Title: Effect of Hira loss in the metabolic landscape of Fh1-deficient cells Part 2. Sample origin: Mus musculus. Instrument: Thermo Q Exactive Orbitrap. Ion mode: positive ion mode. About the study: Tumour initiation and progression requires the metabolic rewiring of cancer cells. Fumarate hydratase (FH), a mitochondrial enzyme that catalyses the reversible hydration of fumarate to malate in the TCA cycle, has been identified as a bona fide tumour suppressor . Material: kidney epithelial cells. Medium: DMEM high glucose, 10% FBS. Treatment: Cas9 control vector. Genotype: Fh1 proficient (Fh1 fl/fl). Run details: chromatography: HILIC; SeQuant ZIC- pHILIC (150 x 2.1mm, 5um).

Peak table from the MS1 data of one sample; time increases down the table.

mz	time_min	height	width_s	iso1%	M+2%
102.128	0.09	9.5e5	5	-	-
102.128	0.17	9.1e5	5	-	-
98.984	0.17	5.1e5	10	-	-
79.021	0.20	9.0e5	10	-	-
136.076	0.24	6.8e5	5	-	-
102.128	0.28	9.1e5	10	-	-
136.076	0.32	6.5e5	6	-	-
79.021	0.37	8.6e5	9	-	-
98.984	0.43	5.1e5	13	-	-
102.128	0.45	1.0e6	10	-	-
136.076	0.45	6.7e5	10	-	-
102.128	0.62	1.0e6	18	-	-
79.021	0.62	9.9e5	31	-	-
88.076	0.62	6.4e5	17	-	-
98.984	0.64	5.6e5	18	-	-
144.982	0.75	3.9e5	66	-	-
212.106	0.75	2.8e5	35	-	-
275.103	0.75	1.6e5	65	-	-
146.980	0.79	2.1e5	63	-	-
88.076	0.86	5.6e5	8	-	-
98.984	0.86	5.5e5	6	-	-
114.091	0.88	1.0e6	60	-	-
461.139	0.92	1.8e5	60	-	-
102.128	0.94	1.0e6	11	-	-
656.252	0.98	2.2e5	56	30	-
447.159	0.98	1.2e5	61	-	-
88.076	1.03	5.9e5	11	-	-
212.106	1.09	2.6e5	10	-	-
212.127	1.09	1.2e5	6	-	-
836.546	1.15	1.0e6	7	65	-
577.519	1.15	6.4e5	6	-	-
876.558	1.15	6.2e5	6	-	-
887.564	1.15	5.0e5	5	-	-
810.528	1.15	4.8e5	9	-	-
882.603	1.15	4.4e5	10	-	-
842.589	1.15	4.3e5	5	47	-
629.551	1.15	4.0e5	5	-	-
603.535	1.15	2.8e5	6	-	-
311.258	1.15	2.2e5	5	-	-
492.324	1.17	1.2e6	10	39	-
878.575	1.17	9.4e5	7	54	-
627.535	1.17	8.9e5	7	-	-
880.590	1.17	8.5e5	7	57	-
734.497	1.17	7.4e5	11	29	-
852.559	1.17	5.7e5	6	-	-
475.298	1.17	4.1e5	7	-	-
610.541	1.17	3.3e5	6	-	-
744.514	1.17	2.9e5	10	-	-
824.652	1.20	1.0e6	16	65	-
862.632	1.20	1.0e6	13	47	-
675.440	1.20	9.3e5	11	-	-
494.348	1.20	8.9e5	13	-	-
830.571	1.20	8.4e5	10	-	-
858.600	1.20	8.0e5	7	-	-
854.574	1.20	7.8e5	10	-	-
856.585	1.20	6.9e5	11	-	-
719.968	1.20	6.3e5	12	69	-
89.842	1.20	4.6e5	13	-	-
700.489	1.20	4.3e5	14	-	-
84.732	1.20	3.5e5	12	-	-
842.625	1.20	2.8e5	11	-	-
89.617	1.20	2.1e5	6	-	-
823.605	1.20	2.1e5	6	-	-
89.618	1.20	2.1e5	7	-	-
90.177	1.20	1.6e5	7	-	-
663.454	1.22	1.2e6	7	53	-
764.558	1.22	1.2e6	14	54	-
764.524	1.22	1.1e6	16	42	-
785.509	1.22	1.0e6	10	54	-
780.590	1.22	1.0e6	15	63	-
87.511	1.22	1.0e6	14	-	-
714.544	1.22	1.0e6	14	52	-
653.427	1.22	9.4e5	11	44	-
610.184	1.22	8.4e5	13	-	-
87.176	1.22	7.8e5	14	-	-
538.164	1.22	7.7e5	10	-	-
113.133	1.22	5.9e5	16	-	-
820.584	1.22	5.6e5	14	60	-
864.645	1.22	5.0e5	9	-	-
425.363	1.22	4.8e5	9	-	-
84.061	1.22	4.5e5	14	-	-
664.528	1.22	4.4e5	16	-	-
87.174	1.22	4.1e5	14	-	-
82.732	1.22	3.3e5	11	-	-
84.060	1.22	2.4e5	10	-	-
82.954	1.22	2.3e5	14	-	-
82.730	1.22	2.3e5	13	-	-
84.731	1.22	2.3e5	7	-	-
89.954	1.22	1.8e5	6	-	-
692.522	1.24	1.1e6	11	33	-
502.317	1.24	1.0e6	14	19	-
813.680	1.24	1.0e6	15	51	-
167.034	1.24	9.6e5	9	-	-
860.617	1.24	9.4e5	10	49	-
763.493	1.24	8.9e5	10	81	-
824.615	1.24	8.9e5	12	49	-
84.619	1.24	8.2e5	15	-	-
81.504	1.24	7.5e5	15	-	-
84.395	1.24	7.5e5	16	-	-
688.527	1.24	7.4e5	19	-	-
121.029	1.24	7.1e5	10	-	-
87.509	1.24	6.5e5	15	-	-
733.488	1.24	6.2e5	10	-	-
86.952	1.24	5.9e5	13	-	-
84.507	1.24	5.9e5	10	-	-
785.651	1.24	5.7e5	14	-	-
590.427	1.24	5.7e5	11	-	-
842.662	1.24	5.3e5	14	-	-
82.956	1.24	5.1e5	12	-	-
609.401	1.24	5.1e5	9	-	-
808.020	1.24	4.7e5	9	-	-
90.066	1.24	4.5e5	14	-	-
87.624	1.24	4.5e5	11	-	-
714.508	1.24	4.4e5	14	-	-
738.542	1.24	4.2e5	11	-	-
88.289	1.24	2.2e5	11	-	-
189.642	1.24	2.0e5	10	-	-
631.916	1.24	2.0e5	9	-	-
89.953	1.24	1.6e5	9	-	-
78.391	1.24	1.6e5	5	-	-
81.170	1.26	1.1e6	15	-	-
502.375	1.26	9.2e5	14	-	-
697.454	1.26	8.5e5	14	72	-
728.558	1.26	8.4e5	17	47	-
618.401	1.26	8.4e5	14	-	-
722.512	1.26	7.6e5	14	42	-
731.577	1.26	6.8e5	12	-	-
81.169	1.26	6.3e5	15	-	-
817.649	1.26	6.1e5	11	-	-
738.507	1.26	6.0e5	13	-	-
822.599	1.26	5.9e5	15	-	-
78.280	1.26	5.3e5	18	-	-
526.432	1.26	5.2e5	9	-	-
826.630	1.26	5.1e5	11	-	-
634.452	1.26	5.0e5	9	-	-
855.578	1.26	4.8e5	9	-	-
79.841	1.26	4.8e5	14	-	-
859.604	1.26	4.4e5	9	-	-
495.352	1.26	4.4e5	9	-	-
587.388	1.26	4.1e5	7	-	-
422.327	1.26	3.7e5	10	-	-
78.174	1.26	3.4e5	14	-	-
87.287	1.26	3.3e5	10	-	-
78.278	1.26	2.9e5	14	-	-
86.950	1.26	2.8e5	11	-	-
79.840	1.26	2.4e5	15	-	-
71.084	1.26	2.3e5	7	-	-
85.398	1.26	2.2e5	9	-	-
87.063	1.26	2.1e5	9	-	-
478.353	1.26	2.1e5	10	-	-
82.951	1.26	1.8e5	7	-	-
414.322	1.28	1.1e6	15	-	-
719.467	1.28	1.0e6	13	-	-
546.401	1.28	8.2e5	12	-	-
817.591	1.28	7.3e5	5	-	-
675.942	1.28	5.9e5	14	57	-
482.406	1.28	5.3e5	11	-	-
611.185	1.28	3.5e5	12	-	-
432.369	1.28	3.5e5	14	-	-
371.316	1.28	1.8e5	6	-	-
628.383	1.30	1.2e6	15	71	-
458.348	1.30	1.1e6	16	36	-
98.984	1.30	1.1e6	25	-	-
689.559	1.30	1.1e6	18	-	-
676.493	1.30	1.1e6	18	-	-
811.666	1.30	9.9e5	15	-	-
690.507	1.30	9.4e5	16	-	-
361.270	1.30	8.8e5	10	-	-
694.422	1.30	8.5e5	14	-	-
700.573	1.30	7.0e5	19	-	-
125.000	1.30	6.8e5	19	-	-
650.440	1.30	6.2e5	13	29	-
662.513	1.30	4.1e5	10	-	-
711.469	1.30	4.0e5	10	-	-
689.532	1.30	2.9e5	9	-	-
78.504	1.30	2.6e5	10	-	-
89.841	1.30	2.6e5	11	-	-
78.173	1.30	2.0e5	10	-	-
443.273	1.30	1.6e5	7	-	-
584.357	1.32	1.2e6	14	32	-
417.358	1.32	1.1e6	15	-	-
672.410	1.32	9.1e5	15	81	-
392.345	1.32	8.1e5	16	-	-
816.589	1.32	7.0e5	12	-	-
376.191	1.32	5.9e5	16	-	-
438.380	1.32	5.6e5	19	-	-
752.522	1.32	4.6e5	19	-	-
729.591	1.32	4.2e5	19	-	-
246.152	1.34	1.2e6	9	-	-
562.344	1.34	1.1e6	10	56	-
406.353	1.34	7.6e5	14	-	-
419.373	1.34	7.6e5	11	-	-
528.309	1.34	4.4e5	11	-	-
293.175	1.34	4.0e5	6	-	-
726.507	1.34	4.0e5	13	-	-
700.527	1.34	3.9e5	5	-	-
399.248	1.34	3.6e5	14	-	-
380.337	1.36	1.0e6	14	-	-
540.331	1.36	7.9e5	16	63	-
277.180	1.36	7.6e5	13	-	-
694.924	1.36	5.8e5	14	-	-
550.387	1.36	5.3e5	11	-	-
370.332	1.36	4.4e5	14	-	-
428.301	1.36	4.2e5	13	-	-
379.248	1.38	1.1e6	13	-	-
277.128	1.38	9.9e5	9	-	-
343.169	1.38	8.7e5	14	-	-
518.319	1.38	6.9e5	14	-	-
446.275	1.38	6.3e5	11	-	-
312.217	1.38	6.1e5	8	-	-
249.206	1.38	5.9e5	8	-	-
360.238	1.38	5.7e5	7	-	-
394.353	1.38	5.6e5	16	-	-
430.280	1.38	5.6e5	14	-	-
243.183	1.38	5.1e5	14	-	-
264.144	1.38	4.5e5	11	-	-
324.238	1.38	4.3e5	9	-	-
205.086	1.38	4.2e5	15	-	-
677.495	1.38	4.0e5	19	-	-
392.186	1.38	3.9e5	9	-	-
227.201	1.38	3.7e5	9	-	-
412.270	1.38	3.6e5	8	-	-
370.296	1.38	3.4e5	18	-	-
428.265	1.38	3.2e5	10	-	-
350.327	1.38	3.2e5	14	-	-
368.316	1.38	3.0e5	13	-	-
692.407	1.40	1.2e6	11	41	-
235.191	1.40	1.1e6	9	-	-
419.240	1.40	1.0e6	20	-	-
272.186	1.40	9.6e5	8	-	-
429.249	1.40	9.5e5	11	-	-
544.340	1.40	8.9e5	15	41	-
363.311	1.40	8.2e5	14	-	-
546.356	1.40	7.2e5	13	-	-
608.388	1.40	6.8e5	15	-	-
250.165	1.40	6.4e5	8	-	-
288.253	1.40	6.2e5	11	-	-
413.254	1.40	6.0e5	14	-	-
163.111	1.40	5.5e5	11	-	-
568.340	1.40	5.2e5	11	-	-
377.233	1.40	5.0e5	9	-	-
691.512	1.40	4.4e5	15	-	-
205.144	1.40	4.3e5	23	-	-
195.138	1.40	3.8e5	9	-	-
273.185	1.42	9.3e5	16	-	-
500.322	1.42	7.9e5	19	-	-
736.433	1.42	7.8e5	13	-	-
231.159	1.42	7.1e5	8	-	-
584.859	1.42	6.6e5	15	-	-
308.207	1.42	6.0e5	8	-	-
482.325	1.42	5.7e5	13	-	-
118.065	1.42	5.7e5	16	-	-
266.196	1.42	5.6e5	9	-	-
221.096	1.42	4.5e5	15	-	-
570.355	1.42	4.1e5	14	-	-
818.523	1.42	3.9e5	8	-	-
438.298	1.42	3.6e5	14	-	-
296.207	1.42	3.3e5	8	-	-
414.274	1.45	8.5e5	8	-	-
105.034	1.45	7.5e5	14	-	-
526.293	1.45	7.0e5	13	-	-
345.185	1.45	6.2e5	15	-	-
221.138	1.45	6.0e5	9	-	-
167.107	1.45	6.0e5	13	-	-
225.149	1.45	5.9e5	8	-	-
131.107	1.45	5.6e5	9	-	-
249.185	1.45	5.5e5	13	-	-
247.154	1.45	4.8e5	9	-	-
265.165	1.45	4.6e5	9	-	-
480.309	1.45	4.3e5	11	-	-
279.180	1.45	4.2e5	6	-	-
228.196	1.45	4.2e5	9	-	-
123.117	1.45	3.7e5	15	-	-
233.175	1.45	3.2e5	9	-	-
198.185	1.45	3.1e5	11	-	-
510.356	1.45	3.0e5	9	-	-
256.155	1.45	2.9e5	5	-	-
183.138	1.45	2.7e5	21	-	-
520.334	1.47	9.7e5	13	-	-
107.049	1.47	9.7e5	16	-	-
502.293	1.47	9.3e5	13	33	-
149.060	1.47	9.2e5	13	-	-
564.359	1.47	8.3e5	11	-	-
359.149	1.47	8.2e5	11	-	-
508.377	1.47	7.3e5	13	-	-
268.212	1.47	6.7e5	8	-	-
187.096	1.47	5.9e5	10	-	-
452.278	1.47	4.2e5	8	-	-
652.412	1.47	4.0e5	11	-	-
227.164	1.47	3.5e5	8	-	-
185.117	1.47	3.3e5	10	-	-
172.169	1.47	3.2e5	8	-	-
209.096	1.47	3.1e5	9	-	-
413.324	1.47	2.8e5	21	-	-
235.169	1.47	2.8e5	8	-	-
193.101	1.47	2.5e5	9	-	-
208.154	1.49	9.9e5	5	-	-
153.091	1.49	5.2e5	9	-	-
466.329	1.49	4.7e5	11	-	-
244.191	1.49	4.7e5	5	-	-
171.102	1.49	4.6e5	6	-	-
211.133	1.49	4.4e5	11	-	-
480.345	1.49	4.4e5	10	-	-
226.180	1.49	4.3e5	9	-	-
213.112	1.49	3.9e5	9	-	-
227.128	1.49	3.5e5	7	-	-
197.117	1.49	3.1e5	10	-	-
173.117	1.49	3.0e5	7	-	-
211.097	1.49	2.8e5	6	-	-
105.070	1.49	2.4e5	16	-	-
428.249	1.51	1.2e6	6	-	-
145.134	1.51	8.3e5	5	-	-
175.133	1.51	7.2e5	9	-	-
115.075	1.51	5.5e5	13	-	-
196.154	1.51	5.4e5	6	-	-
371.327	1.51	4.6e5	8	-	-
226.144	1.51	3.6e5	6	-	-
107.086	1.51	3.3e5	14	-	-
97.065	1.51	2.9e5	5	-	-
216.159	1.51	2.7e5	10	-	-
239.107	1.51	2.4e5	10	-	-
325.159	1.51	2.3e5	8	-	-
165.091	1.51	2.2e5	11	-	-
151.112	1.51	2.2e5	13	-	-
183.102	1.53	1.1e6	7	-	-
384.222	1.53	6.4e5	6	-	-
230.248	1.53	5.7e5	6	-	-
158.117	1.53	4.9e5	6	-	-
135.102	1.53	4.7e5	11	-	-
155.107	1.53	3.7e5	11	-	-
218.139	1.53	3.7e5	6	-	-
318.300	1.53	3.2e5	14	-	-
217.107	1.53	3.1e5	39	-	-
109.101	1.53	3.0e5	16	-	-
201.112	1.53	2.6e5	5	-	-
172.133	1.53	2.5e5	14	-	-
186.149	1.53	2.1e5	11	-	-
228.123	1.55	1.1e6	6	-	-
231.170	1.55	9.3e5	4	-	-
283.175	1.55	8.9e5	5	-	-
133.086	1.55	7.8e5	8	-	-
124.087	1.55	6.7e5	19	-	-
182.139	1.55	5.8e5	4	-	-
180.102	1.55	5.5e5	11	-	-
314.180	1.55	5.0e5	5	-	-
313.176	1.55	4.9e5	8	-	-
156.138	1.55	4.9e5	11	-	-
170.118	1.55	4.3e5	5	-	-
122.096	1.55	3.2e5	11	-	-
169.086	1.55	3.1e5	10	-	-
380.253	1.55	2.9e5	16	-	-
107.070	1.55	2.9e5	8	-	-
207.123	1.55	2.9e5	6	-	-
164.074	1.55	2.5e5	6	-	-
155.070	1.55	2.1e5	10	-	-
163.062	1.57	7.6e5	5	-	-
410.184	1.57	3.6e5	5	-	-
167.086	1.57	3.5e5	8	-	-
178.107	1.57	3.4e5	6	-	-
192.069	1.57	3.4e5	5	-	-
152.071	1.57	2.5e5	6	-	-
198.112	1.57	2.4e5	6	-	-
116.071	1.57	2.2e5	21	-	-
184.091	1.59	5.1e5	8	-	-
109.059	1.59	4.0e5	8	-	-
182.048	1.59	3.9e5	6	-	-
158.081	1.59	3.2e5	19	-	-
260.160	1.59	3.2e5	8	-	-
224.128	1.59	1.9e5	26	-	-
210.113	1.59	1.7e5	16	-	-
189.123	1.61	4.2e5	10	-	-
154.086	1.61	2.7e5	13	-	-
196.097	1.61	2.2e5	11	-	-
244.118	1.61	1.9e5	19	-	-
219.134	1.61	1.9e5	8	-	-
226.107	1.61	1.3e5	16	-	-
311.179	1.63	7.1e5	21	-	-
158.096	1.63	4.6e5	18	-	-
215.139	1.63	3.8e5	14	-	-
142.086	1.63	3.4e5	20	-	-
308.091	1.63	2.8e5	25	-	-
274.274	1.63	2.7e5	19	-	-
125.107	1.63	1.8e5	24	-	-
163.123	1.63	1.4e5	6	-	-
421.200	1.63	1.2e5	13	-	-
194.117	1.65	1.1e6	26	-	-
172.097	1.65	8.5e5	18	-	-
148.043	1.65	8.4e5	11	-	-
176.038	1.65	7.8e5	11	-	-
168.123	1.65	7.5e5	13	-	-
130.086	1.65	6.2e5	35	-	-
271.074	1.65	4.5e5	8	-	-
386.378	1.65	2.1e5	16	-	-
200.172	1.65	1.6e5	33	-	-
172.110	1.65	1.5e5	16	-	-
288.289	1.65	1.4e5	10	-	-
288.225	1.65	1.3e5	49	-	-
202.107	1.68	6.7e5	10	-	-
282.279	1.68	4.8e5	28	22	-
298.274	1.68	4.4e5	25	-	-
